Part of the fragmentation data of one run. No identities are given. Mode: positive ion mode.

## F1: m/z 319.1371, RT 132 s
[86.0980,0.05];
[159.1149,0.05];
[231.0794,0.08];
[261.1310,0.32];
[262.1389,0.04];
[277.1311,0.07];
[284.1159,0.06];
[319.1358,1.00]

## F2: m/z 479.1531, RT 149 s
[90.9750,0.02];
[129.1002,0.03];
[349.1810,0.02];
[479.1556,1.00]

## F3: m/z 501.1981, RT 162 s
[261.1299,0.08];
[287.1464,0.09];
[307.0824,0.16];
[325.0933,0.13];
[349.1856,0.08];
[351.1135,0.10];
[393.2083,0.39];
[394.2184,0.08];
[413.1439,0.09];
[501.1979,1.00]

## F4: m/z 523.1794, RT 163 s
[110.0717,0.01];
[129.1013,0.01];
[503.2020,0.01];
[523.1798,1.00]

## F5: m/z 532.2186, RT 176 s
[86.0970,0.05];
[129.1029,0.05];
[231.0677,0.06];
[265.0860,0.07];
[275.0934,0.15];
[342.1118,0.07];
[473.1432,1.00];
[474.1461,0.17];
[475.1508,0.06];
[532.2189,0.10]

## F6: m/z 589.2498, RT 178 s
[155.0697,0.06];
[307.0837,0.09];
[325.0886,0.06];
[351.1118,0.07];
[369.1172,0.10];
[413.1471,0.11];
[437.2349,0.05];
[481.2641,0.29];
[558.0288,0.09];
[589.2505,1.00]

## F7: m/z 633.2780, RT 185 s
[211.1085,0.08];
[228.1367,0.06];
[307.0786,0.11];
[351.1041,0.09];
[413.1417,0.07];
[439.1652,0.06];
[457.1720,0.07];
[525.2898,0.11];
[526.2878,0.07];
[633.2754,1.00]

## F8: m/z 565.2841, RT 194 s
[84.0816,0.06];
[86.0975,0.04];
[129.1035,0.08];
[136.0786,0.06];
[200.1384,0.07];
[216.1015,0.04];
[261.1197,0.04];
[354.1378,0.04];
[565.2819,1.00]

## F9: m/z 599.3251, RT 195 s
[116.0700,0.05];
[120.0827,0.06];
[129.1024,0.09];
[136.0761,0.09];
[171.1131,0.06];
[173.1284,0.05];
[187.1091,0.05];
[191.1208,0.06];
[201.1295,0.05];
[599.3244,1.00]

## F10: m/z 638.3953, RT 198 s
[89.0608,0.41];
[133.0860,1.00];
[134.0908,0.08];
[145.0851,0.17];
[177.1119,0.48];
[189.1119,0.12];
[221.1387,0.07];
[233.1366,0.07];
[621.3676,0.29];
[622.3719,0.08]

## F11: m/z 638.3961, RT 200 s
[89.0589,0.09];
[133.0865,0.30];
[145.0892,0.05];
[177.1124,0.20];
[199.1127,0.04];
[215.1413,0.04];
[569.3146,1.00];
[570.3176,0.29];
[571.3286,0.11];
[621.3624,0.07]

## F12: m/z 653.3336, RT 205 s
[86.0966,0.07];
[129.1014,0.07];
[185.1647,0.04];
[196.0725,0.04];
[366.6632,0.04];
[488.6978,0.04];
[622.0304,0.09];
[653.3342,1.00]

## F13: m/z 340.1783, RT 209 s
[89.0601,0.35];
[133.0837,0.38];
[144.0807,0.12];
[177.1115,0.15];
[218.0952,0.11];
[233.0661,0.24];
[240.1119,0.19];
[337.6653,0.26];
[338.1729,0.13];
[340.1790,1.00]

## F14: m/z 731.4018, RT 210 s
[86.0970,0.08];
[120.0826,0.07];
[129.1034,0.07];
[136.0737,0.11];
[240.1335,0.07];
[268.1297,0.07];
[299.1655,0.07];
[417.2365,0.09];
[673.3359,0.07];
[731.4053,1.00]

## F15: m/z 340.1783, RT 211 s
[89.0605,0.37];
[110.0758,0.16];
[122.0612,0.16];
[133.0837,0.18];
[134.0911,0.13];
[177.1119,0.30];
[233.0675,0.18];
[287.1467,0.19];
[324.1285,0.13];
[340.1784,1.00]

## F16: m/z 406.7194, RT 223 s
[89.0610,0.41];
[133.0855,0.24];
[134.0880,0.05];
[144.0776,0.07];
[166.0899,0.05];
[177.1124,0.18];
[221.1372,0.05];
[292.1994,0.04];
[404.2051,0.06];
[406.7184,1.00]

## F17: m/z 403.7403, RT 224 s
[73.0296,0.19];
[84.0807,0.11];
[89.0616,0.90];
[102.0701,0.13];
[124.0794,0.16];
[133.0859,1.00];
[144.0788,0.15];
[177.1131,0.56];
[233.0728,0.10];
[251.0800,0.10]

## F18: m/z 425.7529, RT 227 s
[89.0610,0.42];
[120.0809,0.16];
[133.0862,0.48];
[144.0774,0.06];
[146.0945,0.05];
[177.1126,0.21];
[250.1584,1.00];
[251.1644,0.15];
[268.1699,0.19];
[285.1958,0.10]

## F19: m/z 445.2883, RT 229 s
[89.0606,0.77];
[102.0681,0.13];
[124.0807,0.10];
[133.0862,1.00];
[134.0886,0.07];
[144.0779,0.20];
[166.0897,0.09];
[177.1130,0.49];
[221.1377,0.13];
[233.0693,0.09]

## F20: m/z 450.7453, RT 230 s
[89.0602,0.26];
[133.0861,0.25];
[134.0899,0.02];
[144.0780,0.08];
[166.0895,0.05];
[177.1125,0.14];
[221.1404,0.05];
[447.7386,0.07];
[448.2311,0.03];
[450.7448,1.00]

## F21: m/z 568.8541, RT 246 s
[89.0609,0.56];
[102.0685,0.13];
[124.0828,0.05];
[133.0858,1.00];
[134.0885,0.08];
[144.0787,0.10];
[155.0971,0.11];
[166.0911,0.12];
[177.1124,0.41];
[221.1385,0.14]

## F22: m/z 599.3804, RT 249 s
[89.0608,0.11];
[133.0868,0.20];
[177.1127,0.08];
[345.1819,0.32];
[346.1847,0.43];
[470.2647,0.34];
[471.2682,0.97];
[472.2703,0.26];
[596.3514,1.00];
[597.3546,0.36]

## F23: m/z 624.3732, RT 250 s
[89.0604,0.03];
[133.0863,0.05];
[177.1122,0.02];
[393.9706,0.02];
[455.9885,0.02];
[475.9935,0.02];
[477.9891,0.04];
[540.0054,0.10];
[558.0161,0.03];
[622.0286,1.00]

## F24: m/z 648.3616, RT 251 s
[89.0602,0.06];
[133.0862,0.11];
[144.0776,0.07];
[166.0903,0.06];
[177.1125,0.06];
[188.1031,0.03];
[221.1395,0.02];
[645.3549,0.03];
[645.8552,0.01];
[648.3610,1.00]

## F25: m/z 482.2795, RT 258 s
[73.0302,0.13];
[89.0610,0.84];
[124.0805,0.22];
[133.0866,1.00];
[144.0778,0.28];
[177.1131,0.65];
[178.1192,0.09];
[188.1035,0.13];
[221.1379,0.15];
[349.1825,0.14]

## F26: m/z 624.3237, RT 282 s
[393.9724,0.03];
[475.9944,0.03];
[477.9888,0.04];
[540.0061,0.11];
[558.0157,0.04];
[622.0285,1.00]

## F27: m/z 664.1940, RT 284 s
[69.0348,0.17];
[113.0610,0.40];
[208.0025,0.14];
[223.9946,0.32];
[271.9620,0.81];
[272.9644,0.10];
[357.0529,0.15];
[508.1492,1.00];
[509.1565,0.26];
[510.1479,0.12]

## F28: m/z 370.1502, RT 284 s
[98.0068,0.81];
[117.0717,0.19];
[120.0825,0.23];
[126.0402,0.10];
[154.0330,0.58];
[172.0443,0.12];
[215.0496,0.20];
[250.1610,1.00];
[251.1618,0.23];
[268.1682,0.19]

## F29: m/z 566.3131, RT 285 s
[120.0821,0.10];
[129.1015,0.10];
[183.0591,0.17];
[250.1599,1.00];
[251.1618,0.11];
[268.1705,0.28];
[285.1965,0.22];
[311.1751,0.17];
[384.2663,0.10];
[410.2056,0.14]

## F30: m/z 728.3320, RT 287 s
[155.0281,0.36];
[169.0810,0.14];
[187.0899,0.39];
[213.0696,0.37];
[250.1578,0.19];
[284.1428,1.00];
[285.1477,0.19];
[312.1379,0.43];
[417.2025,0.63];
[418.2063,0.15]

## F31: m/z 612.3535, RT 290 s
[150.0909,0.40];
[168.1021,1.00];
[172.0791,0.43];
[250.1607,0.23];
[275.1753,0.54];
[285.1950,0.17];
[293.1871,0.42];
[457.1872,0.19];
[483.1780,0.18];
[596.2010,0.20]

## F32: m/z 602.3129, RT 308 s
[89.0608,0.09];
[113.0592,0.13];
[198.0243,0.07];
[214.0553,0.07];
[283.1158,0.06];
[432.2281,0.40];
[433.2314,0.20];
[434.2126,0.10];
[585.3018,0.07];
[602.3101,1.00]

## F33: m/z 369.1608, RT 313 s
[98.0063,0.45];
[117.0698,0.06];
[126.0383,0.07];
[156.0475,1.00];
[157.0508,0.11];
[187.0899,0.19];
[213.0689,0.32];
[250.1585,0.19];
[268.1681,0.06];
[284.1416,0.08]

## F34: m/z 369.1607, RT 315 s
[98.0065,0.45];
[117.0698,0.06];
[126.0367,0.05];
[156.0479,1.00];
[157.0521,0.10];
[158.0436,0.05];
[187.0900,0.15];
[213.0689,0.33];
[250.1587,0.20];
[284.1415,0.08]

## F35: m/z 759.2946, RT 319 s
[529.2237,0.02];
[573.2129,0.21];
[574.2162,0.08];
[575.2137,0.02];
[586.2435,0.03];
[701.2531,0.45];
[702.2546,0.18];
[703.2535,0.07];
[704.2531,0.02];
[759.2942,1.00]

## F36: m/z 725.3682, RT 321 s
[140.0529,0.34];
[171.0947,0.72];
[197.0745,0.80];
[268.1481,1.00];
[269.1499,0.21];
[296.1415,0.52];
[297.1441,0.10];
[311.1743,0.17];
[430.2316,0.60];
[431.2328,0.17]

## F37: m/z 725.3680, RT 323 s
[140.0532,0.30];
[171.0949,0.55];
[197.0742,0.71];
[250.1577,0.09];
[268.1476,1.00];
[269.1498,0.17];
[296.1418,0.35];
[311.1762,0.17];
[430.2331,0.54];
[431.2371,0.16]

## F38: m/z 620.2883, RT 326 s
[167.1180,1.00];
[168.1205,0.10];
[195.1130,0.37];
[264.1163,0.16];
[393.9700,0.12];
[455.9870,0.10];
[475.9943,0.11];
[477.9892,0.21];
[540.0048,0.53];
[558.0165,0.17]

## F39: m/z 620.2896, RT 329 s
[167.1185,0.60];
[195.1131,0.29];
[393.9714,0.21];
[415.9713,0.14];
[455.9867,0.14];
[475.9928,0.23];
[477.9888,0.30];
[540.0062,1.00];
[541.0088,0.15];
[558.0148,0.35]

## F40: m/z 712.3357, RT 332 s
[140.0530,0.35];
[171.0952,0.45];
[197.0746,0.76];
[250.1590,0.09];
[266.1295,0.10];
[268.1477,1.00];
[269.1515,0.21];
[296.1415,0.44];
[417.2014,0.30];
[418.2037,0.12]

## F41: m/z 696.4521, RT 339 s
[89.0598,0.64];
[121.0663,0.33];
[133.0852,0.95];
[147.0810,0.45];
[165.0894,0.35];
[177.1239,0.69];
[221.1543,1.00];
[222.1562,0.35];
[679.4236,0.33];
[696.4501,0.53]

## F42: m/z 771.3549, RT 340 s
[140.0529,0.23];
[171.0950,0.52];
[197.0741,0.56];
[268.1474,1.00];
[269.1508,0.16];
[285.1963,0.15];
[296.1425,0.50];
[311.1758,0.21];
[410.2424,0.11];
[476.2206,0.36]

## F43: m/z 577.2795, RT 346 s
[142.9393,0.27];
[311.1261,1.00];
[312.1299,0.14];
[313.1272,0.04];
[329.1366,0.03]

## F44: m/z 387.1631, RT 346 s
[136.9218,1.00];
[154.9327,0.51];
[156.9290,0.05];
[172.9422,0.26];
[190.9528,0.12];
[305.1094,0.18];
[323.1191,0.18];
[324.1199,0.04];
[341.1289,0.21];
[359.1419,0.06]

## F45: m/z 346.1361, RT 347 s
[136.9216,1.00];
[138.9161,0.09];
[154.9325,0.59];
[156.9272,0.07];
[172.9446,0.30];
[190.9549,0.12];
[261.1767,0.04];
[305.1075,0.06];
[323.1203,0.06];
[341.1320,0.04]

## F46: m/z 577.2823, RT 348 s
[133.0862,0.02];
[142.9389,0.26];
[259.2058,0.03];
[311.1265,1.00];
[312.1290,0.14];
[313.1261,0.06];
[329.1364,0.03]

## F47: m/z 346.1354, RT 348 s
[120.9266,0.04];
[136.9220,1.00];
[138.9188,0.05];
[154.9325,0.61];
[156.9292,0.03];
[172.9416,0.27];
[190.9532,0.16];
[305.1083,0.06];
[323.1205,0.07];
[341.1306,0.08]

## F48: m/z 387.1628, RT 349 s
[136.9216,1.00];
[138.9182,0.06];
[154.9328,0.62];
[172.9430,0.30];
[190.9543,0.10];
[305.1095,0.18];
[323.1197,0.21];
[341.1302,0.25];
[342.1359,0.04];
[359.1416,0.05]

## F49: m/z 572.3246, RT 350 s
[120.9572,0.43];
[138.9700,0.06];
[142.9391,0.22];
[289.1440,0.91];
[290.1476,0.17];
[307.1532,0.07];
[311.1270,1.00];
[522.3105,0.08];
[522.8059,0.07];
[569.2391,0.08]

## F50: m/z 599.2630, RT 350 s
[133.0857,0.02];
[142.9394,0.15];
[311.1261,1.00];
[312.1293,0.17];
[313.1248,0.10];
[329.1356,0.06];
[596.3986,0.02];
[599.2625,0.09]

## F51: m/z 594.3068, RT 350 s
[142.9389,0.18];
[256.8726,0.02];
[311.1261,1.00];
[312.1294,0.13];
[313.1242,0.04];
[329.1362,0.04];
[544.3150,0.03]

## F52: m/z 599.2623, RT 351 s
[142.9389,0.22];
[156.0124,0.03];
[181.9698,0.03];
[311.1258,1.00];
[312.1295,0.16];
[313.1239,0.12];
[314.1215,0.02];
[329.1359,0.03];
[599.2639,0.05]

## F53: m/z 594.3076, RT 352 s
[142.9384,0.13];
[256.8694,0.02];
[292.8912,0.02];
[311.1261,1.00];
[312.1301,0.14];
[313.1238,0.04];
[329.1363,0.04];
[443.0649,0.03];
[544.3190,0.05];
[544.8266,0.03]

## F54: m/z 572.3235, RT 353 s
[120.9570,0.49];
[142.9384,0.28];
[289.1446,0.74];
[290.1441,0.19];
[307.1534,0.05];
[311.1271,1.00];
[493.3249,0.06];
[522.3071,0.33];
[522.8062,0.26];
[523.3091,0.06]

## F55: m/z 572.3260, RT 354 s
[120.9576,0.53];
[142.9394,0.29];
[289.1439,0.84];
[290.1465,0.14];
[311.1261,1.00];
[493.3116,0.30];
[494.3152,0.07];
[522.3064,0.46];
[522.8086,0.26];
[523.3110,0.08]

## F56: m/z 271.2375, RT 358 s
[102.1280,0.18];
[184.2054,0.11];
[186.2209,1.00];
[187.2250,0.12]

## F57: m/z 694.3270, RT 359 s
[133.0874,0.12];
[140.0539,0.49];
[171.0957,0.66];
[197.0748,0.81];
[268.1478,1.00];
[269.1514,0.23];
[296.1418,0.38];
[323.1193,0.12];
[341.1306,0.13];
[413.2631,0.11]

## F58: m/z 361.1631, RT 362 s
[98.0065,0.47];
[117.0702,0.06];
[120.0812,0.04];
[140.0531,1.00];
[141.0560,0.09];
[142.0494,0.04];
[171.0951,0.17];
[197.0742,0.35];
[250.1588,0.20];
[268.1486,0.09]

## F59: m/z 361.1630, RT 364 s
[98.0065,0.48];
[117.0702,0.06];
[120.0811,0.04];
[140.0531,1.00];
[141.0560,0.09];
[142.0491,0.04];
[171.0952,0.15];
[197.0742,0.33];
[250.1589,0.20];
[268.1487,0.07]

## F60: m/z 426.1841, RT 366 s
[98.0058,0.06];
[136.9217,1.00];
[154.9315,0.43];
[159.1116,0.05];
[172.9415,0.27];
[190.9547,0.07];
[305.1085,0.37];
[323.1199,0.40];
[341.1310,0.58];
[359.1440,0.12]

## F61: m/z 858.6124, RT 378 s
[316.1855,1.00];
[317.1886,0.16];
[587.3990,0.02];
[757.4693,0.02];
[758.4725,0.06]

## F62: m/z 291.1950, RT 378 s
[112.0368,0.21];
[223.1351,0.25];
[225.1511,0.12];
[235.0578,0.10];
[241.1460,0.22];
[259.1579,0.20];
[266.1783,0.94];
[267.1796,0.12];
[284.1885,1.00];
[285.1938,0.21]

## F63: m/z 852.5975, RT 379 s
[310.1693,0.10];
[311.1257,0.16];
[316.1856,1.00];
[328.1793,0.16];
[581.3825,0.82];
[582.3856,0.28];
[752.5125,0.17];
[753.5176,0.10];
[757.4689,0.95];
[758.4725,0.38]

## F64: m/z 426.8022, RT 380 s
[90.0559,0.38];
[223.1365,0.13];
[259.1574,0.14];
[266.1790,0.52];
[284.1900,0.81];
[302.2003,0.56];
[310.1687,0.58];
[328.1788,1.00];
[329.1829,0.12];
[346.1894,0.20]

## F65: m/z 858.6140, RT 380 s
[316.1856,1.00];
[317.1885,0.16];
[757.4683,0.03];
[758.4730,0.08];
[759.4761,0.02]

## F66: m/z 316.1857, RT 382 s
[268.2967,0.05];
[272.1935,0.06];
[298.3095,0.13];
[316.1861,1.00]

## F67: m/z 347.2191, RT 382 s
[136.9218,0.12];
[249.1035,0.06];
[328.1794,0.05];
[347.2193,1.00]

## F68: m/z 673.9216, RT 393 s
[89.0604,0.06];
[121.0650,0.04];
[133.0861,0.12];
[144.0771,0.03];
[165.0912,0.04];
[177.1124,0.07];
[233.1901,0.09];
[277.2157,0.07];
[670.4202,1.00];
[671.4230,0.49]

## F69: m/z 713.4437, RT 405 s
[133.0859,0.01];
[713.4432,1.00]

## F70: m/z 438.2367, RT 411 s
[120.0801,0.04];
[140.0532,1.00];
[141.0550,0.08];
[142.0495,0.07];
[171.0951,0.40];
[172.0976,0.04];
[197.0741,0.69];
[198.0761,0.07];
[250.1588,0.11];
[268.1471,0.18]

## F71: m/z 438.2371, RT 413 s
[117.0707,0.07];
[121.0637,0.09];
[140.0527,1.00];
[141.0555,0.09];
[171.0956,0.42];
[172.0968,0.07];
[197.0741,0.76];
[198.0757,0.10];
[250.1625,0.12];
[268.1476,0.21]

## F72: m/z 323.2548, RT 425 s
[113.0154,0.11];
[114.0232,0.05];
[121.1020,0.05];
[127.0320,0.10];
[128.0421,0.06];
[167.1442,0.04];
[247.2485,0.03];
[323.2514,1.00]

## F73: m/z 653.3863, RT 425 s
[121.0614,0.01];
[128.9546,0.01];
[171.0669,0.01];
[227.1323,0.01];
[273.2192,0.01];
[345.2339,0.01];
[354.0659,0.01];
[650.4421,0.01];
[651.4118,0.01];
[653.3860,1.00]

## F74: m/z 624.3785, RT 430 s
[393.9720,0.02];
[477.9880,0.04];
[540.0059,0.10];
[558.0165,0.03];
[622.0272,1.00];
[624.3786,0.54]

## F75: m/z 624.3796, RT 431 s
[393.9698,0.03];
[475.9954,0.02];
[477.9904,0.04];
[540.0043,0.11];
[558.0157,0.03];
[622.0277,1.00];
[624.3791,0.21]

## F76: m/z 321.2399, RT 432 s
[321.2393,1.00]

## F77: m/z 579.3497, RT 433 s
[579.2289,0.01];
[579.3497,1.00]

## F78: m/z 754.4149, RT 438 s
[86.0062,0.01];
[130.0298,0.01];
[174.0576,0.01];
[233.1879,0.01];
[321.2444,0.01];
[695.4358,0.01];
[696.4199,0.01];
[751.4698,0.02];
[752.4705,0.02];
[754.4159,1.00]

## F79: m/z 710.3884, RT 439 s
[86.0082,0.01];
[88.0018,0.01];
[165.0914,0.01];
[218.0865,0.01];
[233.1915,0.01];
[277.2154,0.02];
[278.2193,0.01];
[651.4054,0.02];
[707.4440,0.01];
[710.3908,1.00]

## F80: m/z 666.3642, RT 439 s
[121.0657,0.01];
[133.0827,0.01];
[165.0928,0.01];
[177.1114,0.01];
[233.1923,0.01];
[277.2171,0.01];
[607.3760,0.02];
[608.3775,0.01];
[663.4223,0.02];
[666.3636,1.00]

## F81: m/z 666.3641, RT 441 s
[86.0069,0.01];
[121.0648,0.01];
[130.0337,0.01];
[133.0872,0.01];
[233.1868,0.01];
[277.2156,0.02];
[607.3752,0.02];
[608.3869,0.01];
[663.4213,0.01];
[666.3640,1.00]

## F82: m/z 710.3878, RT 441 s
[133.0837,0.05];
[177.1139,0.03];
[277.2196,0.04];
[392.2012,0.04];
[707.4507,0.13];
[707.8674,0.09];
[708.3804,0.08];
[708.4748,0.06];
[708.8737,0.03];
[710.3889,1.00]

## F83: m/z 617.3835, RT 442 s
[86.0063,0.26];
[130.0320,0.33];
[165.0916,0.24];
[174.0582,0.29];
[233.1896,0.29];
[277.2153,0.35];
[475.9897,0.22];
[477.9876,0.33];
[540.0073,1.00];
[558.0204,0.36]

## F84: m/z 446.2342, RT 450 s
[149.0992,0.02];
[151.0750,0.02];
[334.1066,0.02];
[387.2514,0.03];
[443.3340,0.05];
[444.3394,0.03];
[446.2337,1.00]

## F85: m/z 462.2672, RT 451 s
[149.0959,0.10];
[165.0882,0.03];
[208.0432,0.48];
[209.0465,0.13];
[416.2631,0.05];
[444.2559,0.71];
[445.2593,0.25];
[446.2620,0.07];
[462.2662,1.00]

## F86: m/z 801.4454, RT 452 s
[69.0346,0.07];
[113.0599,0.17];
[254.2114,1.00];
[255.2157,0.16];
[409.2157,0.08];
[494.3071,0.05];
[538.5168,0.05];
[645.4038,0.71];
[646.4072,0.31];
[647.4067,0.08]

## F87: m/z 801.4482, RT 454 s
[69.0358,0.07];
[113.0603,0.16];
[254.2122,1.00];
[255.2157,0.19];
[494.3027,0.09];
[538.5196,0.21];
[539.5207,0.07];
[645.4041,0.71];
[646.4070,0.36];
[647.4064,0.10]

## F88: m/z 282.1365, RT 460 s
[207.0918,0.19];
[214.0994,0.20];
[215.1072,0.21];
[216.1136,0.12];
[222.1158,1.00];
[223.1208,0.20];
[229.1234,0.20];
[231.1196,0.25];
[243.1217,0.11];
[252.1254,0.67]

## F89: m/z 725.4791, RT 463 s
[722.5179,0.01];
[725.4800,1.00]

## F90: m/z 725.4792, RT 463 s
[722.5181,0.01];
[725.4799,1.00]

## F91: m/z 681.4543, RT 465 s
[681.4541,1.00]

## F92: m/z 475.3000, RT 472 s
[147.1209,0.05];
[251.0492,0.51];
[252.0515,0.06];
[307.1095,0.48];
[308.1185,0.07];
[363.1709,0.39];
[364.1783,0.17];
[473.3537,0.05];
[475.3029,1.00]

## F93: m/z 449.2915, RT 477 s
[187.0370,0.07];
[311.2993,0.05];
[368.3552,0.16];
[449.2902,1.00]

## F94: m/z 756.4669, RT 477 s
[128.9563,0.03];
[177.0893,0.03];
[177.1164,0.03];
[178.0988,0.03];
[239.1079,0.02];
[306.2806,0.03];
[403.2870,0.06];
[712.9338,0.04];
[753.9510,0.02];
[756.4667,1.00]

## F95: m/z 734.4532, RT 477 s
[89.0632,0.04];
[133.0881,0.09];
[147.0829,0.02];
[306.2850,0.03];
[313.2726,0.03];
[433.2357,0.06];
[554.3279,0.02];
[569.3216,0.02];
[631.3049,0.02];
[734.4534,1.00]

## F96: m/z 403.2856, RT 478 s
[293.1381,0.04];
[403.2838,1.00]

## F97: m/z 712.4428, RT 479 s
[89.0619,0.02];
[133.0881,0.06];
[282.2830,0.03];
[306.2828,0.20];
[307.2888,0.04];
[403.2927,0.03];
[404.2895,0.02];
[709.4598,0.03];
[710.4394,0.02];
[712.4421,1.00]

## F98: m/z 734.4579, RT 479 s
[133.0860,0.05];
[165.0921,0.13];
[179.0490,0.11];
[306.2804,0.07];
[308.0928,0.36];
[433.2365,0.10];
[690.4227,0.07];
[690.9380,0.05];
[691.4276,0.05];
[734.4580,1.00]

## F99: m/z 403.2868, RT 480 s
[161.1380,0.02];
[293.1385,0.02];
[337.2135,0.03];
[401.4075,0.03];
[403.2864,1.00]

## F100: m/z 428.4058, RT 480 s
[83.0849,0.03];
[95.0904,0.03];
[109.1026,0.04];
[135.1208,0.04];
[165.0903,0.04];
[175.1504,0.03];
[386.3823,0.45];
[387.3882,0.19];
[388.3904,0.04];
[428.4062,1.00]

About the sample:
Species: Homo sapiens
Acquired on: maXis
Preparation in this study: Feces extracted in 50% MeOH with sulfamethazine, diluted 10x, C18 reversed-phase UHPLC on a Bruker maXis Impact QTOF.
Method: C18 RP-UHPLC, Bruker maXis Impact
Extract: 50% methanol
Clinical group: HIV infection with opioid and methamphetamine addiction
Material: feces
Treatment: with buffer
Data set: SEED - HNRC MIBI HIV fecal samples 04042019
